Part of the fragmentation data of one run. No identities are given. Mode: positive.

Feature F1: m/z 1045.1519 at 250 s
227.115: 195; 229.166: 67; 245.126: 382; 342.196: 93; 344.198: 999; 345.200: 178; 455.286: 136; 472.261: 91; 583.348: 372; 584.349: 141; 827.462: 155; 828.465: 65; 926.534: 294; 927.538: 159

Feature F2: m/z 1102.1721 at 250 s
227.115: 164; 245.126: 132; 342.197: 68; 344.198: 999; 345.201: 178; 455.284: 85; 472.261: 88; 583.347: 292; 584.350: 80; 638.376: 64; 926.534: 426; 927.534: 197; 928.538: 67; 1032.650: 100

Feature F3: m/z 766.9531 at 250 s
169.144: 398; 227.116: 350; 310.155: 386; 342.197: 247; 344.198: 836; 381.230: 503; 409.226: 999; 410.230: 248; 455.285: 264; 480.303: 248; 508.298: 754; 509.301: 236; 583.348: 696; 584.351: 277

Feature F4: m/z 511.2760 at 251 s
70.075: 118; 86.107: 72; 110.081: 77; 130.075: 99; 227.130: 999; 228.132: 189; 229.167: 278; 245.133: 87; 255.126: 813; 256.132: 149; 268.084: 166; 283.123: 212; 335.165: 134; 342.196: 89

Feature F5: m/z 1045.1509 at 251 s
227.114: 182; 229.167: 96; 245.126: 465; 342.198: 104; 344.197: 999; 345.202: 177; 455.285: 130; 472.261: 75; 583.346: 409; 584.350: 134; 827.463: 171; 828.466: 69; 926.534: 288; 927.535: 155

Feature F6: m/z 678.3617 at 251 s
70.076: 132; 116.080: 140; 183.160: 648; 211.156: 537; 215.149: 122; 229.168: 405; 244.142: 116; 245.130: 136; 258.077: 242; 325.156: 999; 326.159: 298; 326.226: 306; 353.151: 639; 354.154: 106

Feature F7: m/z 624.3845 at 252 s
229.167: 69; 478.008: 42; 540.027: 113; 558.038: 40; 622.053: 999

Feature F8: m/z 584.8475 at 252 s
70.074: 283; 183.160: 540; 211.156: 394; 213.099: 164; 217.145: 155; 229.168: 338; 230.126: 999; 231.136: 690; 245.138: 151; 259.133: 487; 303.220: 509; 331.219: 407; 337.240: 236; 399.221: 182

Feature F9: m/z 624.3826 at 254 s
229.167: 40; 478.009: 43; 540.027: 113; 558.039: 37; 622.053: 999

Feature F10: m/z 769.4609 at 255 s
169.143: 331; 211.156: 431; 227.115: 585; 229.167: 891; 245.128: 670; 310.156: 351; 342.195: 316; 344.198: 999; 381.230: 396; 409.228: 748; 455.284: 323; 508.295: 695; 583.347: 657; 584.353: 322

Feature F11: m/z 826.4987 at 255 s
211.192: 231; 217.145: 167; 227.114: 241; 229.166: 151; 239.188: 665; 245.138: 138; 336.243: 207; 344.197: 999; 345.200: 156; 483.316: 319; 484.319: 103; 588.325: 438; 589.328: 167; 826.503: 201

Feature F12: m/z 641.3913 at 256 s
70.074: 130; 86.107: 104; 110.080: 142; 120.089: 102; 183.160: 189; 215.152: 125; 229.166: 999; 230.128: 97; 230.170: 114; 251.162: 83; 259.150: 85; 314.665: 146; 363.194: 109; 628.314: 123

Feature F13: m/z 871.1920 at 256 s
227.115: 467; 229.168: 467; 230.124: 269; 244.142: 228; 245.126: 356; 342.196: 201; 344.197: 999; 345.197: 161; 428.234: 200; 455.282: 153; 527.306: 325; 583.349: 437; 584.348: 178; 638.374: 146

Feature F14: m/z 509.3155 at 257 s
70.074: 287; 110.080: 109; 116.079: 146; 120.092: 84; 156.110: 158; 183.159: 163; 211.158: 74; 227.127: 205; 229.167: 135; 245.131: 60; 253.165: 86; 255.124: 213; 281.163: 999; 282.164: 155

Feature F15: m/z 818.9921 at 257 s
183.159: 153; 199.119: 155; 211.155: 115; 227.114: 340; 229.129: 114; 229.166: 266; 245.129: 151; 344.197: 999; 345.199: 186; 455.281: 117; 583.346: 297; 584.351: 121; 710.449: 284; 711.450: 127

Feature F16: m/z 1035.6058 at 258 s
229.165: 116; 245.126: 999; 342.197: 104; 344.196: 403; 455.283: 131; 583.346: 487; 584.346: 197; 638.375: 264; 827.460: 384; 828.463: 172; 848.481: 98; 926.533: 144; 1032.647: 202; 1033.649: 122

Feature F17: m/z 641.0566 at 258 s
70.073: 152; 110.081: 373; 129.109: 147; 183.161: 247; 197.138: 104; 211.157: 164; 229.167: 999; 244.143: 102; 245.130: 132; 266.136: 163; 314.665: 156; 326.227: 119; 363.192: 142; 420.245: 113

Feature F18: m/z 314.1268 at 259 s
167.070: 423; 168.074: 63; 178.070: 43; 185.082: 999; 186.082: 52; 195.066: 49; 213.078: 312; 250.108: 94; 268.118: 115; 273.151: 34; 296.119: 43; 312.128: 34

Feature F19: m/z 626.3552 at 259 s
116.080: 36; 183.160: 142; 211.156: 120; 229.167: 186; 273.147: 260; 274.150: 54; 301.143: 166; 326.222: 75; 398.199: 54; 541.029: 83; 559.042: 35; 622.051: 41; 623.055: 999; 624.058: 230

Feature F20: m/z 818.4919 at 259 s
70.075: 332; 183.161: 244; 199.120: 233; 215.151: 252; 217.146: 219; 227.114: 355; 229.166: 999; 230.127: 246; 230.172: 195; 244.141: 293; 245.127: 244; 344.198: 718; 360.207: 235; 583.347: 304

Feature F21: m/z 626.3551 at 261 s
70.074: 45; 183.160: 91; 211.156: 59; 229.167: 316; 273.147: 148; 282.157: 83; 283.143: 46; 301.144: 78; 360.205: 32; 398.199: 34; 541.029: 113; 622.049: 49; 623.054: 999; 624.058: 301

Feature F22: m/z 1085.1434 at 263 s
227.115: 196; 229.166: 91; 344.197: 999; 345.200: 176; 409.262: 93; 583.345: 418; 584.346: 162; 638.374: 194; 848.480: 104; 926.531: 382; 927.534: 171; 1032.644: 238; 1033.652: 109; 1083.589: 200

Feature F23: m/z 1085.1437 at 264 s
227.116: 167; 229.165: 163; 245.126: 121; 344.196: 999; 345.198: 214; 472.256: 89; 583.346: 413; 584.349: 141; 638.373: 235; 926.528: 359; 927.533: 187; 1032.651: 196; 1033.651: 91; 1083.584: 434

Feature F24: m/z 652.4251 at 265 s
70.075: 122; 136.087: 67; 147.087: 67; 169.144: 123; 183.158: 68; 185.179: 126; 197.140: 123; 213.171: 143; 229.167: 268; 230.126: 130; 244.141: 999; 245.141: 139; 310.227: 186; 440.266: 111

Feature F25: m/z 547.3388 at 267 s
70.074: 190; 86.105: 135; 120.089: 338; 126.065: 134; 140.152: 182; 217.144: 171; 239.224: 346; 245.127: 999; 246.131: 140; 267.220: 229; 342.194: 541; 343.195: 129; 427.287: 191; 455.281: 369

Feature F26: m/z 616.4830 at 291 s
117.099: 590; 175.142: 342; 176.146: 162; 229.166: 127; 233.183: 150; 373.976: 151; 393.988: 195; 413.991: 234; 415.984: 229; 456.004: 270; 476.010: 324; 478.007: 427; 540.022: 999; 558.034: 361

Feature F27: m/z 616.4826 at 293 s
59.060: 168; 86.106: 137; 117.100: 999; 175.142: 528; 233.188: 238; 333.959: 104; 393.987: 406; 413.989: 202; 415.988: 144; 456.000: 274; 476.010: 214; 478.002: 286; 540.026: 919; 558.035: 419

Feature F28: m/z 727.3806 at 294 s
116.081: 57; 183.158: 397; 184.162: 38; 211.156: 415; 212.152: 39; 229.164: 64; 307.095: 90; 326.222: 162; 327.221: 67; 374.173: 999; 375.175: 243; 402.172: 404; 403.173: 101; 499.226: 105

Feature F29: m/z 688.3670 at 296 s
70.074: 60; 116.080: 85; 183.159: 445; 184.163: 84; 211.154: 521; 212.157: 82; 229.164: 82; 268.083: 293; 326.221: 240; 335.162: 999; 336.166: 192; 363.159: 656; 364.159: 119; 460.216: 156

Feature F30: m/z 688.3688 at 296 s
70.075: 61; 116.079: 134; 183.159: 466; 184.161: 66; 211.154: 415; 229.165: 155; 268.082: 320; 326.221: 196; 335.163: 999; 336.167: 203; 363.159: 590; 364.162: 150; 460.212: 128; 461.217: 62

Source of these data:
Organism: Staphylococcus aureus
Mass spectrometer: maXis
Preparation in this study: Untargeted reversed-phase C18 HRLC-MS/MS on a maXis instrument.
Method: RP-C18 untargeted LC-MS/MS, maXis
Medium: RPMI
Dataset: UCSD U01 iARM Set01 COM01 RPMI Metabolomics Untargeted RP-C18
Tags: UCSD U01
Repository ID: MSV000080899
